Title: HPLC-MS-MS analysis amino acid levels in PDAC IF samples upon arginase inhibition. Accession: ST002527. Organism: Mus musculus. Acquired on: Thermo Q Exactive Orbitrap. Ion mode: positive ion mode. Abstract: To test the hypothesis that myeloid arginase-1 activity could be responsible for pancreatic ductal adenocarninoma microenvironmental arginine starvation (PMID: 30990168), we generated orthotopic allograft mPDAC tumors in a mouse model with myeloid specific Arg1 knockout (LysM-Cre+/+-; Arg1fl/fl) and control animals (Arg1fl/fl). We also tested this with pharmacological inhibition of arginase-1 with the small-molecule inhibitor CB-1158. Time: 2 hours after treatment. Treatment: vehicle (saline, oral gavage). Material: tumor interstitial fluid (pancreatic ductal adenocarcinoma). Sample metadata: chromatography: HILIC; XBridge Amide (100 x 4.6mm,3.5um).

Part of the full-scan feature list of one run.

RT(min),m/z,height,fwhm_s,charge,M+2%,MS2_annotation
3.61,408.3680,1.1e6,13,1,-,
3.64,228.1955,2.4e7,11,1,1,C13H26NO2+
3.64,448.2317,1.2e6,13,1,-,
3.66,83.0603,1.3e7,6,-,-,
3.66,214.1799,5.7e6,10,1,-,
3.66,266.1514,1.3e6,11,1,7,
3.68,114.0661,2.0e6,15,-,-,
3.68,316.3204,1.2e6,8,1,-,
3.68,250.1775,1.2e6,11,1,-,
3.70,166.0861,1.3e6,9,1,-,C9H12NO2+
3.70,95.0602,1.3e6,6,-,-,
3.73,83.0603,1.3e7,7,-,-,
3.73,288.2893,1.7e6,6,1,-,
3.80,81.0447,2.9e6,5,-,-,
3.88,358.3673,5.2e6,12,1,-,C22H48NO2+
3.90,83.0603,8.5e6,4,-,-,
3.93,95.0603,1.1e6,13,-,-,
3.95,326.3778,1.3e6,7,1,-,
3.97,360.3616,5.2e7,7,1,3,
4.00,368.4240,2.0e6,7,1,-,
4.00,298.3466,1.2e6,7,1,-,
4.00,313.3211,1.1e6,7,1,-,
4.02,332.3304,2.7e8,7,1,3,C23H42N [M]+
4.02,81.0447,4.1e6,35,-,-,
4.02,91.0533,1.8e6,7,1,-,
4.04,304.2994,2.0e8,7,1,2,
4.07,387.2133,2.2e8,8,1,3,
4.07,425.1693,3.9e7,8,1,7,
4.07,496.3389,3.3e7,7,1,2,
4.07,284.3308,2.0e7,8,1,2,
4.07,409.1953,1.2e7,10,1,3,
4.07,445.2665,1.2e7,13,1,4,
4.07,447.1511,2.7e6,13,1,6,
4.07,258.2790,2.6e6,7,1,-,
4.07,400.3413,2.4e6,7,1,-,
4.07,483.2223,2.3e6,11,1,6,
4.07,114.0661,1.9e6,13,-,-,
4.07,428.3726,1.9e6,7,1,-,
4.07,256.2996,1.8e6,7,1,-,
4.07,64.0159,1.7e6,13,-,-,
4.07,426.3570,1.3e6,7,1,-,
4.07,438.2968,1.2e6,7,1,-,
4.07,482.3596,1.1e6,7,-,-,
4.07,467.2482,1.1e6,11,1,-,
4.07,212.1642,1.1e6,8,1,-,
4.09,83.0603,1.4e7,20,-,-,
4.09,230.2476,4.7e6,14,1,-,
4.09,463.1251,3.9e6,11,1,15,
4.09,467.1795,1.4e6,10,1,-,
4.09,118.0861,1.1e6,13,-,-,C5H12NO2+
4.16,181.0281,1.5e7,23,1,1,
4.16,222.0547,4.4e6,20,1,-,
4.16,146.1650,2.0e6,14,1,-,
4.16,140.0016,1.7e6,21,-,-,
4.16,200.0227,1.6e6,22,1,-,
4.16,165.0507,1.4e6,24,1,15,
4.16,199.0388,1.2e6,20,1,-,
4.16,203.2228,9.7e5,10,1,-,
4.19,83.0603,1.2e7,7,-,-,
4.19,132.1018,2.8e6,45,-,-,
4.19,79.9896,2.5e6,63,-,-,
4.19,64.0159,2.2e6,46,-,-,
4.19,114.0661,2.1e6,20,-,-,
4.19,241.0492,2.0e6,20,1,-,
4.19,222.0047,1.5e6,22,1,-,
4.19,237.9786,1.3e6,22,-,-,
4.26,83.0603,1.0e7,6,-,-,
4.33,239.0788,3.5e6,36,1,1,
4.33,136.9401,2.6e6,43,1,-,
4.33,90.0549,1.3e6,67,-,-,
4.35,120.9661,1.4e6,52,-,-,
4.38,118.0861,1.3e6,13,-,-,C5H12NO2+
4.40,247.1663,1.0e6,60,1,-,
4.45,81.0447,3.9e6,17,-,-,
4.48,83.0603,1.2e7,19,-,-,
4.50,214.1411,1.9e6,32,1,-,
4.52,132.1018,2.6e6,13,-,-,
4.57,321.1303,1.3e6,30,1,6,
4.57,365.1564,1.2e6,28,1,6,
4.60,114.0661,2.1e6,13,-,-,
4.60,277.1044,1.1e6,31,1,6,
4.67,118.0861,1.2e6,13,-,-,C5H12NO2+
4.76,192.1592,2.8e7,36,1,-,Triisopropanolamine; C9H21NO3 [M+H]+
4.76,83.0603,1.2e7,16,-,-,
4.76,81.0447,4.6e6,17,-,-,
4.76,132.1018,2.4e6,9,-,-,
4.76,118.0861,1.1e6,7,-,-,
4.79,114.0661,2.0e6,9,-,-,
4.81,123.0551,1.9e6,10,-,-,
4.91,285.2281,4.7e6,36,1,1,
4.91,132.1018,2.4e6,10,-,-,
4.91,114.0661,2.0e6,10,-,-,
4.91,90.0549,1.1e6,59,-,-,
4.91,118.0861,1.1e6,20,-,-,C5H12NO2+
4.93,83.0603,1.3e7,15,-,-,
4.96,81.0447,5.1e6,19,-,-,
5.03,95.0603,1.5e6,87,1,-,
5.08,83.0603,1.3e7,20,-,-,
5.15,81.0447,5.1e6,29,-,-,
5.15,139.9145,1.6e6,22,-,-,
5.20,112.8956,3.3e6,9,-,-,
5.20,105.0422,3.0e6,7,1,-,
5.20,114.8929,1.4e6,7,-,-,
5.20,96.9217,1.1e6,9,-,-,
5.23,123.0551,6.7e6,23,-,-,
5.23,136.9401,2.8e6,14,-,-,
5.23,118.0861,1.1e6,11,-,-,C5H12NO2+
5.25,79.9896,8.4e6,9,1,9,
5.25,358.3672,5.6e6,6,1,-,
5.25,122.0811,1.5e6,9,1,-,
5.25,199.0010,9.6e5,9,-,-,
5.28,64.0159,5.3e6,6,1,-,
5.28,346.3306,1.1e6,6,-,-,
5.30,387.2133,2.1e8,7,1,3,
5.30,192.1592,3.9e7,8,1,-,
5.30,425.1692,1.9e7,8,1,6,
5.30,409.1952,4.7e6,8,1,-,
5.32,304.2994,1.9e8,7,1,2,C21H38N+
5.32,332.3305,1.7e8,7,1,3,C23H42N [M]+
5.32,284.3308,2.8e7,7,1,2,
5.32,360.3617,2.6e7,7,1,4,
5.32,230.2476,2.0e7,6,1,1,
5.32,258.2789,4.9e6,6,1,-,
5.32,428.3726,4.9e6,7,1,-,
5.32,256.2996,3.0e6,6,1,-,
5.32,402.3570,1.9e6,7,1,-,
5.32,91.0534,1.7e6,6,-,-,
5.32,448.3413,1.4e6,7,1,-,
5.32,370.2581,1.4e6,6,1,-,
5.32,430.3887,1.2e6,7,1,-,
5.32,228.2683,1.1e6,6,1,-,
5.32,348.3253,9.8e5,6,1,-,
5.32,368.4242,9.8e5,6,1,-,
5.35,426.3570,4.4e6,7,1,-,
5.35,300.2013,3.3e6,8,1,-,
5.35,344.2272,2.8e6,8,1,-,
5.35,388.2524,2.0e6,8,1,-,
5.35,239.1486,1.7e6,8,1,-,
5.35,256.1752,1.7e6,8,1,-,
5.35,432.2796,1.5e6,8,1,7,
5.35,453.2087,1.2e6,8,1,-,
5.35,463.1250,1.2e6,11,1,16,
5.35,476.3057,1.0e6,8,1,-,
5.37,400.3413,1.2e7,7,1,-,
5.37,445.2665,7.0e6,13,1,3,
5.37,424.3413,3.3e6,7,1,-,
5.37,365.1565,2.0e6,7,1,-,
5.37,195.1225,1.8e6,9,1,-,
5.37,321.1304,1.7e6,9,1,7,
5.37,277.1045,1.6e6,7,1,6,
5.37,409.1824,1.4e6,7,1,9,
5.39,214.1411,1.9e6,10,1,-,
5.39,371.3260,1.0e6,7,1,-,
5.42,123.0551,5.1e7,10,1,-,
5.42,83.0603,1.5e7,8,-,-,
5.42,124.0585,3.5e6,10,1,-,
5.42,398.3255,2.3e6,8,1,-,
5.42,233.2009,1.6e6,8,1,-,
5.44,227.1751,3.0e7,8,1,1,
5.44,285.2281,2.2e7,9,1,1,
5.44,265.1311,8.5e6,8,1,6,
5.44,249.1571,5.1e6,8,1,-,
5.46,189.0521,1.1e6,9,1,7,
5.49,114.0661,2.0e6,34,-,-,
5.51,372.3101,2.3e6,12,1,3,
5.51,136.9401,1.8e6,26,1,-,
5.51,95.0603,1.3e6,26,-,-,
5.51,118.0861,1.1e6,14,-,-,C5H12NO2+
5.53,329.3157,4.7e6,12,1,2,
5.58,81.0447,4.4e6,15,-,-,
5.61,398.3118,4.4e6,12,1,2,
5.61,340.2588,4.0e6,12,1,-,C18H34N3O3+
5.61,362.2408,3.1e6,10,1,2,
5.61,132.1018,2.3e6,47,-,-,
5.61,378.2146,2.2e6,12,1,7,
5.61,370.2945,1.7e6,10,1,-,
5.61,244.1905,1.1e6,12,1,-,
5.63,480.3441,1.9e6,9,1,3,
5.63,343.2949,1.9e6,10,1,2,
5.66,401.3477,1.1e6,9,1,-,
5.68,466.3286,1.5e6,9,1,4,
5.75,464.3129,1.3e6,9,1,-,
5.78,83.0603,1.4e7,6,-,-,
5.78,212.1180,5.6e6,10,1,1,
5.78,353.2317,3.1e6,13,1,3,C20H33O5+
5.78,344.2790,1.3e6,7,1,-,
5.80,438.2974,4.7e6,9,1,3,C21H45NO6P+
5.82,496.3390,1.4e8,8,1,3,LPC 16:0; C24H50NO7P [M+H]+
5.82,130.1589,1.0e6,6,-,-,
5.85,83.0603,1.5e7,24,-,-,
5.85,482.3599,4.8e6,7,1,4,
5.85,482.3238,3.7e6,7,1,4,
5.85,494.3236,3.0e6,9,1,-,
5.87,301.2845,1.2e7,9,1,2,
5.87,491.2989,1.1e7,9,1,6,
5.87,478.2922,1.7e6,7,1,-,
5.87,480.3082,1.2e6,7,1,19,
5.89,475.3248,1.8e7,9,1,4,
5.89,453.3429,1.3e7,7,1,3,C24H45N4O4+
5.89,130.1589,8.2e6,7,1,-,
